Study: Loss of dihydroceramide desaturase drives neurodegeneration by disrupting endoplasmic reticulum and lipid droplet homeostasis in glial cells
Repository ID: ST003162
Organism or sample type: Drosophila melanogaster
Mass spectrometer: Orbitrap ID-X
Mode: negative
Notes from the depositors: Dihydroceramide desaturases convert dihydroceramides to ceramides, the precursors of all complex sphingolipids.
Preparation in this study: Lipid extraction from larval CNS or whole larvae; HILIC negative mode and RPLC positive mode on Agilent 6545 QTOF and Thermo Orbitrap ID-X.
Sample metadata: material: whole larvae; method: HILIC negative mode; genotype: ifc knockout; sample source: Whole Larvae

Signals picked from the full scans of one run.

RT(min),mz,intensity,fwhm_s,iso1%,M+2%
1.75,422.230,1.0e5,2,-,-
1.75,673.386,8.9e4,2,41,-
1.75,90.010,8.9e4,13,-,-
1.75,107.025,7.4e4,3,-,-
1.75,153.023,7.3e4,12,-,-
1.75,556.327,5.7e4,3,-,-
1.75,95.980,5.7e4,10,-,-
1.75,193.075,5.0e4,2,-,-
1.75,96.009,4.9e4,7,-,-
1.75,253.218,4.8e4,2,-,-
1.75,96.970,4.4e4,12,-,-
1.75,143.035,4.3e4,6,-,-
1.75,367.189,4.1e4,2,-,-
1.75,153.030,4.0e4,1,-,-
1.75,270.110,3.9e4,3,-,-
1.75,144.057,3.6e4,4,-,-
1.75,123.020,3.5e4,3,-,-
1.75,582.342,3.4e4,3,-,-
1.75,201.125,3.3e4,7,-,-
1.75,125.900,3.3e4,3,-,-
1.75,111.937,3.2e4,8,-,-
1.75,425.250,3.0e4,3,-,-
1.75,671.369,2.7e4,2,-,-
1.75,150.056,2.7e4,3,-,-
1.75,84.009,2.5e4,2,-,-
1.75,144.020,2.4e4,5,-,-
1.75,232.119,2.2e4,2,-,-
1.75,94.982,2.1e4,5,-,-
1.75,373.114,2.1e4,4,-,-
1.75,265.066,1.8e4,3,-,-
1.75,228.205,1.8e4,4,-,-
1.75,245.097,1.7e4,2,-,-
1.75,134.036,1.3e4,5,-,-
1.75,187.062,1.2e4,4,-,-
1.75,195.080,1.5e5,2,13,-
1.75,213.125,1.3e5,3,-,-
1.75,173.488,1.2e5,2,-,-
1.75,645.354,1.1e5,2,-,-
1.75,257.078,7.5e4,2,-,-
1.75,145.051,5.4e4,3,-,-
1.75,619.339,5.3e4,2,-,-
1.75,122.037,4.8e4,3,-,-
1.75,121.030,4.4e4,3,-,-
1.75,554.311,3.8e4,3,-,-
1.75,134.008,3.7e4,2,-,-
1.75,321.147,3.5e4,2,-,-
1.75,210.052,3.4e4,2,-,-
1.75,85.004,3.3e4,9,-,-
1.75,125.036,2.4e4,8,-,-
1.75,190.051,2.3e4,3,-,-
1.75,176.039,2.2e4,3,-,-
1.75,169.087,1.2e4,3,-,-
1.76,117.019,1.8e5,3,-,-
1.76,71.014,1.6e5,2,-,-
1.76,217.119,1.4e5,2,-,-
1.76,161.009,1.3e5,2,-,-
1.76,130.051,7.9e4,6,-,-
1.76,225.088,5.7e4,2,-,-
1.76,221.030,4.6e4,3,-,-
1.76,99.009,4.5e4,2,-,-
1.76,172.063,4.1e4,3,-,-
1.76,101.024,3.9e4,13,-,-
1.76,139.938,3.0e4,13,-,-
1.76,176.072,3.0e4,2,-,-
1.76,147.030,2.9e4,13,-,-
1.76,854.711,2.9e4,2,-,-
1.76,144.030,2.8e4,3,-,-
1.76,238.109,2.2e4,3,-,-
1.76,164.072,1.9e4,3,-,-
1.76,100.040,1.9e4,3,-,-
1.76,318.167,1.4e4,2,-,-
1.76,147.066,1.3e4,2,-,-
1.76,215.056,1.2e4,4,-,-
1.77,160.061,9.9e4,5,-,-
1.77,138.031,8.5e4,3,-,-
1.77,513.080,7.9e4,4,29,-
1.77,226.055,5.8e4,2,-,-
1.77,378.178,2.9e4,2,-,-
1.77,111.009,2.8e4,2,-,-
1.77,221.006,2.8e4,3,-,-
1.77,425.111,2.5e4,3,-,-
1.77,251.104,2.2e4,3,-,-
1.77,165.032,2.2e4,3,-,-
1.77,149.045,2.0e4,4,-,-
1.77,83.014,1.8e4,3,-,-
1.77,288.157,1.6e4,3,-,-
1.77,359.193,1.4e4,3,-,-
1.77,221.093,1.9e5,3,-,-
1.77,292.100,7.7e4,2,-,-
1.77,167.035,6.5e4,5,-,-
1.77,403.124,5.9e4,2,-,-
1.77,400.220,5.3e4,3,-,-
1.77,258.146,4.9e4,4,-,-
1.77,173.490,4.9e4,5,-,-
1.77,267.147,3.8e4,3,-,-
1.77,295.076,3.7e4,3,-,-
1.77,102.056,3.2e4,3,-,-
1.77,651.159,2.3e4,3,-,-
1.77,172.098,2.0e4,3,-,-
1.77,263.041,1.9e4,1,-,-
1.77,341.182,1.6e4,2,-,-
1.77,188.093,1.4e4,3,-,-
1.78,153.056,1.8e5,3,12,-
1.78,256.037,1.1e5,3,-,-
1.78,131.071,6.0e4,3,-,-
1.78,278.115,1.9e4,4,-,-
1.79,208.062,1.8e5,3,11,-
1.79,244.130,5.4e4,4,-,-
1.79,315.125,2.1e4,2,-,-
1.79,115.021,2.1e4,2,-,-
1.79,396.312,1.6e4,2,-,-
1.80,316.121,6.1e4,3,-,-
1.80,437.215,5.7e4,3,19,-
1.80,221.012,5.3e4,4,-,-
1.80,339.157,5.1e4,4,13,-
1.80,146.082,4.8e4,3,-,-
1.80,222.077,3.9e4,3,-,-
1.80,252.088,3.6e4,4,-,-
1.80,329.066,2.3e4,3,-,-
1.80,325.075,1.6e4,2,-,-
1.80,300.136,1.6e4,3,-,-
1.80,219.101,1.4e4,3,-,-
1.80,119.035,5.3e4,6,-,-
1.80,585.057,3.0e4,4,-,-
1.80,292.025,2.0e4,3,-,-
1.80,217.053,1.5e4,3,-,-
1.80,142.051,1.4e4,5,-,-
1.81,169.075,3.2e4,3,-,-
1.81,254.982,2.7e4,4,-,-
1.81,119.050,2.0e4,3,-,-
1.81,293.116,1.6e4,5,-,-
1.81,279.068,1.5e4,3,-,-
1.81,281.114,1.5e4,4,-,-
1.82,135.045,7.9e4,6,-,-
1.82,163.040,4.1e4,4,-,-
1.82,250.039,3.5e4,4,-,-
1.82,203.104,2.2e4,5,-,-
1.82,199.073,1.3e4,2,-,-
1.82,291.099,1.2e4,3,-,-
1.83,148.040,6.3e4,4,-,-
1.83,113.036,5.3e4,7,-,-
1.83,234.063,3.1e4,4,-,-
1.83,268.094,2.2e4,5,-,-
1.83,161.045,1.8e4,5,-,-
1.83,352.225,1.5e4,3,-,-
1.83,131.035,1.5e4,4,-,-
1.83,243.081,8.9e4,3,9,-
1.83,116.035,7.3e4,2,-,-
1.83,111.020,6.1e4,2,-,-
1.83,141.021,4.3e4,13,-,-
1.83,311.071,2.6e4,4,-,-
1.83,353.087,2.5e4,5,-,-
1.83,277.119,2.3e4,6,-,-
1.83,243.124,1.3e4,5,-,-
1.83,329.088,1.3e4,4,-,-
1.83,217.083,1.2e4,4,-,-
1.84,191.020,1.1e5,5,6,-
1.84,201.113,4.3e4,6,-,-
1.84,74.025,3.9e4,2,-,-
1.84,112.040,1.4e4,6,-,-
1.85,110.940,7.7e4,41,-,-
1.85,176.040,2.0e4,4,-,-
1.85,165.019,1.4e4,7,-,-
1.86,129.019,6.5e4,11,-,-
1.86,112.052,5.8e4,6,-,-
1.86,109.942,2.3e4,25,-,-
1.86,171.066,2.2e4,9,-,-
1.86,159.031,1.6e4,4,-,-
1.86,131.010,1.2e4,6,-,-
1.86,91.022,1.3e5,37,-,-
1.86,157.123,6.3e4,57,-,-
1.86,115.076,4.8e4,24,-,-
1.86,114.020,3.8e4,6,-,-
1.86,96.977,3.4e4,18,-,-
1.86,100.053,1.4e4,5,-,-
1.87,76.970,1.1e5,14,-,-
1.87,143.108,9.5e4,8,-,-
1.87,137.940,7.7e4,18,-,-
1.87,357.089,1.8e4,7,-,-
1.88,136.943,1.4e5,49,-,-
1.88,116.928,1.2e5,6,-,-
1.88,166.054,8.3e4,6,-,-
1.88,97.041,5.7e4,7,-,-
1.89,129.056,1.2e4,42,-,-
1.90,124.991,2.9e4,14,-,-
1.91,100.004,4.4e4,2,-,-
1.91,157.052,2.4e4,12,-,-
1.91,324.194,1.8e4,7,-,-
1.91,103.040,1.8e5,11,-,-
1.91,99.020,7.4e4,11,-,-
1.91,144.030,1.4e4,20,-,-
1.91,87.045,1.2e4,67,-,-
1.92,204.030,1.3e5,2,-,-
1.92,93.035,5.6e4,4,-,-
1.92,95.980,4.7e4,11,-,-
1.92,85.030,2.2e4,52,-,-
1.95,143.108,8.6e4,3,-,-
1.95,90.028,6.6e4,3,-,-
1.95,114.056,4.6e4,10,-,-
1.95,227.961,1.5e4,19,-,-
